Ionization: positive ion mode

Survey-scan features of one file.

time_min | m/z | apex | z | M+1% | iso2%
4.41 | 385.841 | 2.9e1 | - | - | -
4.42 | 383.838 | 3.6e1 | - | - | -
4.42 | 201.063 | 3.1e1 | - | - | -
4.42 | 380.839 | 2.8e1 | - | - | -
4.42 | 510.177 | 7.4e1 | - | - | -
4.42 | 399.012 | 5.6e1 | - | - | -
4.42 | 382.831 | 3.5e1 | - | - | -
4.42 | 386.839 | 2.5e1 | - | - | -
4.43 | 182.959 | 5.7e1 | - | - | -
4.46 | 536.988 | 6.4e1 | - | - | -
4.46 | 142.991 | 4.2e1 | - | - | -
4.46 | 297.076 | 3.2e1 | - | - | -
4.46 | 146.062 | 2.4e1 | - | - | -
4.47 | 100.960 | 2.8e1 | - | - | -
4.48 | 380.839 | 3.6e1 | - | - | -
4.49 | 267.893 | 2.7e1 | - | - | -
4.51 | 147.934 | 7.7e1 | - | - | -
4.53 | 129.052 | 3.3e1 | - | - | -
4.54 | 635.082 | 8.4e1 | - | - | -
4.54 | 347.164 | 8.4e1 | - | - | -
4.54 | 680.110 | 6.4e1 | - | - | -
4.54 | 704.042 | 5.9e1 | - | - | -
4.54 | 924.147 | 5.5e1 | - | - | -
4.54 | 725.227 | 4.9e1 | - | - | -
4.54 | 637.086 | 4.6e1 | - | - | -
4.54 | 721.130 | 3.5e1 | - | - | -
4.55 | 1210.241 | 9.2e1 | 1 | 98 | -
4.55 | 696.122 | 8.4e1 | - | - | -
4.55 | 534.049 | 7.8e1 | - | - | -
4.55 | 548.067 | 5.8e1 | - | - | -
4.55 | 646.102 | 5.7e1 | - | - | -
4.55 | 1163.324 | 3.7e1 | - | - | -
4.55 | 569.074 | 3.5e1 | - | - | -
4.55 | 685.083 | 3.1e1 | - | - | -
4.55 | 1340.110 | 2.6e1 | - | - | -
4.55 | 281.050 | 2.4e1 | - | - | -
4.55 | 780.982 | 2.4e1 | - | - | -
4.55 | 155.970 | 2.3e1 | - | - | -
4.56 | 705.037 | 5.3e1 | - | - | -
4.56 | 715.126 | 3.7e1 | - | - | -
4.56 | 636.099 | 3.0e1 | - | - | -
4.59 | 126.970 | 2.6e1 | - | - | -
4.59 | 382.843 | 2.5e1 | - | - | -
4.60 | 182.961 | 5.9e1 | - | - | -
4.60 | 126.966 | 2.9e1 | - | - | -
4.61 | 101.008 | 6.6e1 | - | - | -
4.62 | 141.957 | 1.0e2 | - | - | -
4.62 | 112.015 | 5.0e1 | - | - | -
4.62 | 177.054 | 4.4e1 | - | - | -
4.65 | 437.139 | 3.3e1 | - | - | -
4.65 | 141.982 | 2.9e1 | - | - | -
4.65 | 185.984 | 2.2e1 | - | - | -
4.66 | 297.079 | 4.2e1 | - | - | -
4.67 | 147.935 | 7.5e1 | - | - | -
4.68 | 139.986 | 7.0e1 | - | - | -
4.68 | 114.959 | 5.8e1 | - | - | -
4.68 | 133.930 | 2.5e1 | - | - | -
4.68 | 153.959 | 2.3e1 | - | - | -
4.69 | 306.090 | 6.3e1 | - | - | -
4.69 | 130.064 | 6.0e1 | - | - | -
4.69 | 292.075 | 4.4e1 | - | - | -
4.69 | 124.962 | 2.6e1 | - | - | -
4.70 | 310.094 | 2.9e1 | - | - | -
4.70 | 281.046 | 2.5e1 | - | - | -
4.70 | 382.833 | 2.5e1 | - | - | -
4.71 | 350.989 | 3.9e1 | - | - | -
4.71 | 108.512 | 2.9e1 | - | - | -
4.72 | 305.974 | 7.4e1 | - | - | -
4.72 | 303.967 | 3.0e1 | - | - | -
4.73 | 305.968 | 6.1e1 | - | - | -
4.73 | 116.961 | 4.2e1 | - | - | -
4.74 | 563.062 | 8.8e1 | - | - | -
4.75 | 565.062 | 4.2e1 | - | - | -
4.75 | 112.956 | 2.7e1 | - | - | -
4.75 | 579.170 | 4.1e1 | - | - | -
4.75 | 458.116 | 2.2e1 | - | - | -
4.77 | 383.840 | 2.4e1 | - | - | -
4.78 | 140.951 | 1.0e2 | - | - | -
4.78 | 149.931 | 6.1e1 | - | - | -
4.78 | 382.837 | 2.6e1 | - | - | -
4.82 | 415.969 | 8.7e1 | - | - | -
4.82 | 621.065 | 5.7e1 | - | - | -
4.82 | 412.003 | 4.1e1 | - | - | -
4.82 | 489.134 | 2.7e1 | - | - | -
4.83 | 734.078 | 9.0e1 | - | - | -
4.83 | 1070.156 | 8.0e1 | 1 | 61 | -
4.83 | 748.089 | 6.5e1 | - | - | -
4.83 | 769.068 | 6.4e1 | - | - | -
4.83 | 743.070 | 6.2e1 | - | - | -
4.83 | 688.255 | 5.4e1 | 1 | 43 | -
4.83 | 1082.158 | 4.6e1 | - | - | -
4.83 | 1061.117 | 4.1e1 | - | - | -
4.83 | 531.020 | 4.1e1 | - | - | -
4.83 | 655.908 | 3.3e1 | - | - | -
4.83 | 486.976 | 3.1e1 | - | - | -
4.83 | 359.110 | 2.5e1 | - | - | -
4.83 | 567.029 | 2.2e1 | - | - | -
4.84 | 392.036 | 9.6e1 | 1 | 29 | -
4.84 | 327.067 | 7.1e1 | - | - | -
4.84 | 477.029 | 6.5e1 | 1 | 42 | -
4.84 | 717.026 | 5.7e1 | - | - | -
4.84 | 789.109 | 5.6e1 | - | - | -
4.84 | 357.070 | 5.5e1 | - | - | -
4.84 | 223.058 | 4.5e1 | - | - | -
4.84 | 349.999 | 4.5e1 | - | - | -
4.84 | 169.975 | 4.2e1 | - | - | -
4.84 | 387.033 | 3.9e1 | - | - | -
4.84 | 721.048 | 3.2e1 | - | - | -
4.84 | 232.980 | 2.8e1 | - | - | -
4.84 | 413.966 | 2.7e1 | - | - | -
4.84 | 296.050 | 2.4e1 | - | - | -
4.85 | 658.210 | 4.4e1 | - | - | -
4.85 | 297.079 | 3.7e1 | - | - | -
4.85 | 351.009 | 3.5e1 | - | - | -
4.85 | 408.012 | 3.5e1 | - | - | -
4.85 | 696.431 | 2.5e1 | - | - | -
4.86 | 229.969 | 5.5e1 | - | - | -
4.86 | 177.052 | 8.2e1 | - | - | -
4.87 | 177.054 | 9.3e1 | - | - | -
4.87 | 354.019 | 3.4e1 | - | - | -
4.88 | 114.962 | 3.5e1 | - | - | -
4.90 | 182.961 | 5.4e1 | - | - | -
4.90 | 229.973 | 2.2e1 | - | - | -
4.91 | 468.958 | 4.8e1 | - | - | -
4.91 | 114.958 | 3.8e1 | - | - | -
4.91 | 584.948 | 2.4e1 | - | - | -
4.91 | 400.994 | 9.3e1 | - | - | -
4.91 | 396.021 | 8.5e1 | - | - | -
4.91 | 431.023 | 8.5e1 | 1 | 38 | -
4.91 | 736.079 | 8.0e1 | - | - | -
4.91 | 731.087 | 6.3e1 | - | - | -
4.91 | 466.963 | 2.4e1 | - | - | -
4.92 | 862.957 | 3.2e1 | - | - | -
4.93 | 446.958 | 8.5e1 | - | - | -
4.93 | 690.197 | 8.0e1 | - | - | -
4.93 | 448.947 | 6.9e1 | - | - | -
4.93 | 253.960 | 3.6e1 | - | - | -
4.93 | 146.063 | 2.3e1 | - | - | -
4.94 | 499.975 | 9.7e1 | - | - | -
4.94 | 207.986 | 7.6e1 | - | - | -
4.94 | 294.951 | 7.5e1 | - | - | -
4.94 | 237.963 | 6.4e1 | - | - | -
4.94 | 236.955 | 5.7e1 | - | - | -
4.94 | 118.069 | 5.6e1 | - | - | -
4.94 | 467.991 | 5.5e1 | - | - | -
4.94 | 290.964 | 5.4e1 | - | - | -
4.94 | 269.927 | 5.0e1 | - | - | -
4.94 | 204.990 | 4.8e1 | - | - | -
4.94 | 296.944 | 3.1e1 | - | - | -
4.94 | 147.995 | 2.8e1 | - | - | -
4.95 | 235.969 | 9.7e1 | - | - | -
4.95 | 322.955 | 9.3e1 | - | - | -
4.95 | 137.990 | 9.1e1 | - | - | -
4.95 | 163.948 | 8.7e1 | - | - | -
4.95 | 146.995 | 6.5e1 | - | - | -
4.95 | 473.974 | 4.9e1 | - | - | -
4.95 | 184.042 | 4.9e1 | - | - | -
4.95 | 271.926 | 4.8e1 | - | - | -
4.95 | 280.964 | 4.8e1 | - | - | -
4.95 | 475.970 | 2.9e1 | - | - | -
4.96 | 140.994 | 7.8e1 | - | - | -
4.97 | 147.932 | 6.7e1 | - | - | -
4.97 | 194.031 | 3.1e1 | - | - | -
4.97 | 297.080 | 2.9e1 | - | - | -
4.97 | 118.961 | 2.4e1 | - | - | -
4.97 | 119.956 | 2.6e1 | - | - | -
4.97 | 384.826 | 2.3e1 | - | - | -
4.98 | 285.928 | 5.3e1 | - | - | -
5.02 | 355.115 | 5.6e1 | - | - | -
5.02 | 563.064 | 4.6e1 | - | - | -
5.02 | 100.959 | 4.3e1 | - | - | -
5.02 | 174.959 | 2.4e1 | - | - | -
5.02 | 565.059 | 2.3e1 | - | - | -
5.03 | 382.837 | 2.3e1 | - | - | -
5.05 | 139.984 | 6.3e1 | - | - | -
5.05 | 182.962 | 5.9e1 | - | - | -
5.07 | 141.987 | 3.0e1 | - | - | -
5.07 | 156.990 | 2.4e1 | - | - | -
5.08 | 141.958 | 9.1e1 | - | - | -
5.08 | 142.989 | 5.2e1 | - | - | -
5.08 | 130.966 | 3.7e1 | - | - | -
5.08 | 297.078 | 3.2e1 | - | - | -
5.09 | 114.959 | 4.5e1 | - | - | -
5.09 | 133.927 | 2.5e1 | - | - | -
5.10 | 350.113 | 9.0e1 | - | - | -
5.10 | 423.202 | 4.3e1 | - | - | -
5.11 | 160.044 | 3.2e1 | - | - | -
5.13 | 313.896 | 2.5e1 | - | - | -
5.16 | 380.836 | 2.2e1 | - | - | -
5.16 | 155.969 | 2.2e1 | - | - | -
5.17 | 114.956 | 3.7e1 | - | - | -
5.17 | 382.840 | 3.0e1 | - | - | -
5.17 | 124.961 | 2.8e1 | - | - | -
5.18 | 149.023 | 4.3e1 | - | - | -
5.19 | 125.965 | 7.1e1 | - | - | -
5.19 | 178.989 | 5.3e1 | - | - | -
5.20 | 267.894 | 2.5e1 | - | - | -
5.21 | 133.931 | 2.3e1 | - | - | -
5.22 | 155.970 | 2.3e1 | - | - | -
5.23 | 512.152 | 6.6e1 | - | - | -
